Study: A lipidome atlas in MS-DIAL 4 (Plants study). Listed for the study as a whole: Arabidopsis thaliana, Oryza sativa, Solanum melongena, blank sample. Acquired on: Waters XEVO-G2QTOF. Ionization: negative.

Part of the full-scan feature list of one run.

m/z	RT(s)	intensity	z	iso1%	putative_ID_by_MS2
828.6151	288	5.6e3	-	-
818.5867	288	2.1e3	1	56
942.5925	288	1.4e3	1	80
827.5955	288	1.7e3	-	-
768.5578	288	1.0e3	-	-
840.5763	288	9.6e2	1	58
1328.8396	289	1.4e3	-	-
833.6070	289	9.6e2	-	-
898.6737	290	1.3e3	-	-
860.6491	291	4.7e4	1	53	HexCer 40:1;O4, C46H89NO10 [M+HCOO]-
974.6269	291	1.1e4	1	62
850.6204	291	1.0e4	1	51	C46H89ClNO10-
877.6380	291	9.6e3	1	50
814.6436	291	5.3e3	1	27
928.6397	291	2.7e3	1	49
827.5883	291	2.2e3	-	-
997.5185	291	1.7e3	-	-
875.6697	291	7.6e2	-	-
899.6702	293	2.6e3	1	57
912.6165	293	2.3e3	-	-
886.6636	293	9.6e2	-	-
904.6608	293	9.4e2	-	-
999.5183	293	8.5e2	-	-
902.6556	293	7.6e2	1	88
693.4536	294	7.9e2	-	-
776.6179	296	7.0e3	1	56
935.5189	298	3.6e3	1	69
938.5253	298	9.4e2	-	-
952.5254	299	8.0e2	-	-
842.6347	300	2.4e4	1	53	C47H88NO11-
832.6075	300	7.4e3	1	58
859.6263	300	6.8e3	1	49
796.6345	300	1.4e3	-	-
998.5178	300	1.3e3	1	51
880.6643	300	1.1e3	-	-
910.6266	300	1.1e3	1	76
914.5706	300	8.9e2	-	-
881.6543	300	8.7e2	1	87
956.6147	302	6.9e3	1	60
894.5981	302	2.6e3	-	-
796.6241	302	1.6e3	-	-
862.6549	302	1.6e3	1	42
760.6225	305	2.6e3	1	49
770.5740	305	1.7e3	1	56
891.6545	305	1.4e3	-	-
866.6347	305	1.4e3	1	41
989.6417	305	9.7e2	1	40
874.6631	305	4.8e3	1	53
955.5311	305	1.7e3	1	37
671.4663	306	1.2e3	-	-
953.5289	306	3.5e3	-	-
864.6347	306	2.9e3	1	51
988.6389	306	1.5e3	-	-
892.6578	306	9.0e2	1	37
926.6186	306	8.2e2	-	-
1050.7348	306	9.8e2	-	-
854.5953	306	8.6e2	1	35
669.4500	306	8.2e2	-	-
954.5310	307	2.5e3	-	-
842.5932	308	1.9e3	-	-
695.4644	308	1.5e3	-	-
971.5265	309	2.5e3	-	-
693.4485	309	9.0e2	-	-
1083.4990	309	7.8e2	-	-
969.5238	309	5.4e3	-	-
144.8805	309	7.7e2	-	-
656.5845	309	7.5e2	-	-
109.0402	310	1.7e3	-	-
695.4718	310	1.4e3	-	-
790.6353	310	1.3e3	1	48
970.5261	310	4.4e3	-	-
972.5280	311	1.1e3	-	-
868.6109	312	1.1e3	1	69
1005.5205	313	1.2e3	-	-
856.6053	313	1.2e3	-	-
987.5590	314	1.6e3	1	85
197.8078	314	8.0e2	-	-
698.5846	314	7.9e2	1	52
1288.9289	315	5.4e3	1	75
927.5035	315	3.7e3	1	54
395.3891	315	2.9e3	1	28
937.5345	316	5.3e5	1	73
951.5488	316	1.4e4	1	74
954.5316	316	5.6e3	1	59
937.7740	316	4.0e3	-	-
927.5106	316	2.8e3	1	72
989.5019	316	1.9e3	1	92
981.5253	316	1.2e3	1	90
1081.4107	316	1.1e3	-	-
940.3904	316	9.1e2	-	-
937.8600	317	3.2e3	-	-
1080.4071	317	9.0e2	-	-
1037.4599	317	8.4e2	-	-
1051.5124	319	9.0e3	1	83
1052.5116	319	8.2e3	1	65
888.6791	321	1.9e4	1	42
976.5594	321	2.8e3	1	72
975.5589	321	2.8e3	-	-
1005.5345	321	1.6e3	1	50
842.6806	321	1.2e3	-	-
878.6506	322	4.7e3	1	56
1002.6550	322	3.7e3	1	69
905.6702	322	2.9e3	1	53
956.6726	322	8.3e2	-	-
997.5598	324	1.2e3	-	-
804.6505	324	1.8e3	-	-
700.6101	325	2.7e3	-	-
717.5964	325	1.4e3	1	41
671.4678	325	1.4e3	-	-
814.5836	325	1.9e3	1	82
669.4507	325	1.1e3	1	55
763.6073	325	9.1e2	1	45
690.5790	326	1.5e3	-	-
701.6102	326	1.4e3	-	-
842.5907	326	9.4e2	-	-
809.6102	326	1.6e3	1	67
695.4627	326	1.4e3	-	-
856.6005	326	1.2e3	1	52
693.4416	326	7.7e2	-	-
856.6105	327	1.3e3	-	-
868.6069	327	1.4e3	1	42
158.9753	328	3.4e3	-	-
887.6602	329	2.7e3	1	52
938.6576	329	7.7e2	-	-
870.6611	330	1.1e4	1	56
860.6394	330	4.2e3	1	51
984.6494	330	2.0e3	1	68
801.5960	330	1.9e3	1	54
922.6363	330	1.1e3	-	-
863.6344	330	7.7e2	-	-
811.6260	330	9.7e3	1	54
765.6205	330	2.0e3	1	68
828.6167	330	8.7e2	1	63
810.6044	331	9.2e2	-	-
890.6948	331	8.3e2	1	55
857.6035	332	1.0e3	-	-
798.6032	333	3.1e3	1	69
902.6886	333	1.2e3	1	58
892.6661	333	1.0e3	-	-
870.6249	333	3.6e3	-	-
867.6353	333	2.6e3	1	72
902.6959	333	1.1e3	1	62
879.6320	334	1.1e3	-	-
893.6656	334	7.4e2	-	-
100.9333	335	3.2e3	-	-
1051.5133	336	2.6e3	1	93
989.5000	336	8.7e2	1	67
937.5354	336	1.8e4	1	75
954.5216	336	1.6e3	1	69
927.5083	336	1.4e3	1	77
1005.5256	336	7.5e2	-	-
879.6417	337	1.2e3	1	82
976.5555	337	7.5e2	1	75
101.9343	339	9.2e2	-	-
798.5954	340	2.4e3	-	-
674.5874	340	1.6e3	1	48
800.5932	340	7.4e2	-	-
669.4518	340	8.9e2	-	-
685.6213	340	2.2e3	1	23
701.6049	340	1.6e3	1	43
829.6142	340	9.2e2	-	-
676.5890	340	8.0e2	-	-
714.6293	341	1.2e3	1	38
684.6184	341	3.7e3	-	-
898.6448	342	7.5e2	-	-
881.6525	342	5.9e3	-	-
872.6316	342	1.2e3	1	63
693.4429	342	8.3e2	-	-
882.6545	343	4.2e3	1	30
871.6259	343	2.0e3	-	-
1025.7298	343	1.4e3	-	-
797.6075	343	1.2e3	-	-
1053.7290	344	5.0e3	1	56
843.6284	344	2.0e3	1	55
718.5988	344	1.0e3	1	56
840.6000	344	2.1e3	1	54
743.6120	344	1.2e3	1	55
726.6259	344	3.1e3	1	51
1026.7318	344	1.1e3	1	44
716.5987	345	1.8e3	1	36
841.6026	345	1.3e3	-	-
827.6130	345	7.4e2	-	-
824.6179	345	2.5e3	-	-
976.7357	346	1.1e3	-	-
825.6235	346	1.6e3	-	-
812.6207	347	2.2e3	1	61
968.6656	347	7.4e2	-	-
916.7094	348	6.5e3	1	44	C51H98NO12-
933.7010	348	1.9e3	-	-
1030.6900	348	1.5e3	1	66
469.4293	348	1.5e3	1	24
423.4212	349	2.6e4	1	35
906.6791	349	3.7e3	1	59
847.8511	349	1.7e3	1	68
968.6782	349	8.4e2	-	-
1073.7384	350	1.7e3	1	68
870.6480	351	3.5e3	-	-
871.6359	351	1.6e3	-	-
1063.7104	351	8.5e2	1	38
869.6506	351	3.2e3	-	-
881.6507	353	2.3e3	1	56
1096.7419	353	8.6e2	-	-
1131.7092	353	8.1e2	-	-
1079.7412	353	6.9e3	1	80
1193.7156	353	9.8e2	1	58
1069.7132	354	1.4e3	1	77
1097.7292	354	8.3e2	1	24
842.6176	355	4.1e3	1	59
718.6116	355	3.4e3	1	49
698.6290	355	1.9e3	-	-
937.5346	355	7.5e2	-	-
728.6419	356	6.3e3	1	53	C43H86NO7-
745.6325	356	2.9e3	1	45
857.6517	356	5.4e3	1	58
719.6151	357	2.1e3	1	68
695.4671	357	1.4e3	-	-
780.5960	357	7.7e2	-	-
870.6220	357	1.3e3	-	-
693.4512	357	7.8e2	-	-
899.6972	358	8.5e2	-	-
898.6990	359	1.8e3	1	43
176.8422	359	1.2e3	-	-
710.6340	359	8.3e2	-	-
1028.7468	359	2.9e3	1	41
845.6416	359	9.0e2	-	-
915.7007	359	7.7e2	-	-
900.6723	359	7.5e2	-	-
159.9759	359	7.4e2	-	-
888.6704	360	7.6e2	-	-
883.6688	361	8.7e3	1	58
1027.7460	361	4.9e3	1	54
873.6389	361	1.8e3	1	69
838.6388	361	8.3e2	1	47
914.6862	361	7.9e2	-	-
871.6281	361	8.3e2	-	-
826.6366	362	5.7e3	1	58
644.5660	362	1.3e3	1	39
1029.7640	362	8.6e2	-	-
835.6207	363	1.4e3	1	81
671.4730	364	1.2e3	-	-
914.6960	364	7.8e2	-	-
845.6539	364	1.1e4	1	55
437.4386	365	1.7e3	-	-
857.6540	366	7.7e3	1	57
869.5631	369	4.6e3	1	60
826.6262	370	4.2e3	1	67
1081.7590	370	2.8e3	1	70
871.6523	370	1.0e3	1	79
712.6473	370	1.2e4	1	50	C43H86NO6-
702.6195	370	3.0e3	1	55
764.6140	370	1.1e3	-	-
780.6241	371	1.0e3	-	-
872.6788	371	7.6e2	-	-
729.6373	372	2.9e3	1	47
1003.7491	373	1.1e4	1	71
876.6600	373	1.0e3	1	71
859.6685	374	1.7e4	1	60
849.6419	374	2.0e3	1	66
1006.7511	374	7.4e2	-	-
1029.7613	377	5.6e3	1	73
991.7470	378	1.2e3	1	53
669.4456	378	9.8e2	-	-
840.6466	378	1.8e3	1	50
1031.7669	378	1.8e3	1	32
1101.7562	379	8.2e2	1	69
885.6815	379	1.7e3	1	50
886.6771	379	1.0e3	-	-
870.6181	379	8.8e2	-	-
693.4495	379	8.0e2	-	-
671.4688	380	1.6e3	-	-
862.6877	382	8.1e2	-	-
451.4526	383	3.1e4	1	36
612.2953	383	7.8e2	-	-
1057.7577	383	4.4e3	1	58
497.4558	383	1.9e3	1	46
903.9144	383	1.9e3	1	49
1047.7295	383	1.3e3	1	68
756.6713	385	1.4e3	1	42
726.6647	386	1.1e3	1	54
870.6428	386	1.0e3	-	-
764.6176	387	7.5e2	-	-
1073.7494	388	1.4e3	1	76
1068.7638	388	1.6e3	-	-
1105.7046	389	1.9e3	-	-
1068.7541	389	1.4e3	1	85
1005.7609	389	2.4e4	1	66
1103.7297	389	1.5e3	1	85
1041.7382	389	1.4e3	1	70
854.6623	392	1.1e3	1	36
873.6797	392	1.2e3	-	-
1031.7764	393	4.8e3	-	-
1033.7870	393	1.4e3	-	-
672.5942	394	1.9e3	1	41
673.5958	394	1.2e3	-	-
669.4541	394	1.0e3	1	45
1032.7825	394	2.9e3	-	-
626.5867	394	8.5e2	1	51
874.6856	394	7.5e2	-	-
180.8399	395	1.2e3	-	-
885.6848	395	9.3e2	1	51
672.4752	396	7.8e2	1	42
1443.9318	396	1.3e3	-	-
178.8416	397	2.7e3	-	-
1444.9322	397	1.1e3	-	-
176.8430	397	1.8e3	-	-
671.4666	398	1.3e3	-	-
587.5045	399	8.3e2	-	-
465.4685	399	9.9e2	-	-
732.6390	400	7.8e2	-	-
855.6553	400	1.1e3	1	42
730.6498	400	1.1e3	-	-
1060.7908	400	1.7e3	-	-
740.6764	401	2.3e3	1	65
854.6544	401	1.1e3	-	-
1019.7764	401	1.1e3	-	-
1059.7842	401	2.2e3	-	-
757.6662	401	1.3e3	1	42
1061.7961	402	7.7e2	-	-
887.6968	402	2.5e3	-	-
888.6997	403	1.8e3	-	-
159.9752	403	7.9e2	-	-
671.4711	405	1.3e3	-	-
693.4507	405	9.9e2	1	42
123.0538	406	8.7e2	-	-
1007.7769	406	4.8e3	1	65
848.6073	407	8.6e2	-	-
669.4519	409	1.1e3	-	-
1445.9487	410	1.8e3	-	-
1033.7936	413	3.6e3	1	81
1036.7773	413	2.3e3	1	43
1446.9535	413	1.7e3	-	-
1026.7466	413	8.5e2	1	79
197.8061	413	8.3e2	-	-
525.4855	415	1.3e3	-	-
479.4836	415	1.7e4	1	37
515.4621	416	9.0e2	1	31
526.4870	416	7.9e2	-	-
1061.7923	417	2.3e3	1	57
525.4932	417	1.1e3	-	-
197.8092	418	7.9e2	-	-
862.6167	419	2.6e3	1	78
696.4687	419	7.9e2	-	-
180.8407	419	9.0e2	-	-
159.9763	419	7.6e2	-	-
693.4515	420	7.3e2	-	-
180.8377	421	1.1e3	-	-
671.4656	421	1.6e3	-	-
158.9752	423	3.6e3	-	-
1448.9748	425	9.0e2	-	-
1447.9635	426	1.5e3	1	88
793.6139	427	2.6e3	-	-
615.5359	427	3.7e3	1	56
794.6191	428	1.7e3	-	-
1037.7877	429	5.6e3	1	62
1027.7611	430	1.6e3	1	62
1054.7798	430	9.5e2	-	-
493.4995	431	1.1e3	1	29
1447.9792	432	1.1e3	-	-
693.4570	432	8.2e2	-	-
795.6278	433	1.2e3	-	-
1063.8014	433	2.0e3	-	-
693.4476	434	9.2e2	-	-
669.4472	435	1.1e3	1	40
1053.7712	435	7.7e2	-	-
669.4550	435	1.0e3	-	-
695.4582	436	1.1e3	-	-
818.5946	437	8.3e2	-	-
180.8402	442	1.0e3	-	-
1039.7991	445	1.9e3	1	89
507.5155	446	7.5e3	1	39
669.4527	449	9.5e2	-	-
1065.8175	451	1.2e3	-	-
1066.8253	451	8.0e2	-	-
693.4527	452	9.8e2	-	-
1066.8164	452	8.3e2	-	-
937.5297	454	9.3e2	1	80
643.5665	456	1.3e3	1	54
159.9747	458	7.7e2	-	-
943.7601	458	7.6e2	-	-
671.4656	459	1.5e3	-	-
180.8391	459	1.2e3	-	-
695.4650	463	1.6e3	1	38
180.8414	464	8.1e2	-	-
671.4645	465	1.7e3	-	-
695.4653	465	1.4e3	-	-
669.4511	466	9.6e2	-	-
693.4501	467	8.1e2	-	-
180.8391	474	1.1e3	-	-
693.4474	474	8.4e2	-	-
937.5358	476	1.1e3	1	55
957.7684	476	9.8e2	-	-
748.6158	476	5.2e3	1	56
969.7697	476	7.4e2	-	-
957.7810	477	1.1e3	1	85
693.4464	477	8.1e2	-	-
969.7825	478	8.3e2	1	67
180.8395	479	1.1e3	-	-
695.4691	480	1.1e3	1	51
671.4662	482	1.4e3	-	-
672.4632	483	1.0e3	-	-
